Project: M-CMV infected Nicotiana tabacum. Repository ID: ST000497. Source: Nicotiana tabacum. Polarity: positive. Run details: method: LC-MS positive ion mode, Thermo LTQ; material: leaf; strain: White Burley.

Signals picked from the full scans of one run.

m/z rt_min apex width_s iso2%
344.2 0.87 1.2e4 3 -
228.1 0.87 1.2e4 2 -
464.1 0.87 1.0e4 2 -
249.1 0.88 1.7e4 5 -
245.2 0.88 1.7e4 2 -
236.2 0.88 1.3e4 2 -
178.1 0.88 1.1e4 7 -
167.0 0.89 4.5e4 4 -
157.1 0.89 3.6e4 5 -
203.2 0.89 3.2e4 2 -
436.9 0.89 2.4e4 4 16
166.2 0.89 2.0e4 8 -
400.9 0.89 1.2e4 3 -
340.1 0.89 5.6e4 4 -
244.2 0.89 4.6e4 2 -
320.0 0.89 1.2e4 3 -
369.0 0.90 6.0e4 2 15
209.0 0.91 1.6e4 4 -
413.9 0.91 1.5e4 2 -
441.0 0.91 9.9e3 4 -
132.1 0.91 2.9e4 2 -
217.1 0.92 3.0e4 3 -
200.2 0.92 2.4e4 2 -
88.0 0.92 2.4e4 3 -
197.2 0.93 1.4e4 20 -
303.2 0.93 2.0e4 2 -
284.2 0.93 1.8e4 2 -
212.1 0.94 3.1e4 2 -
395.2 0.94 1.9e4 2 -
341.2 0.94 1.8e4 3 -
396.0 0.95 3.0e4 2 -
191.0 0.95 2.0e4 2 -
487.1 0.95 1.8e4 2 -
251.5 0.95 1.2e4 2 -
235.0 0.95 4.2e4 2 -
258.2 0.95 3.5e4 2 17
234.1 0.95 1.7e4 3 -
192.1 0.96 1.6e4 3 -
220.1 0.97 5.5e4 2 -
117.1 0.97 2.1e4 11 -
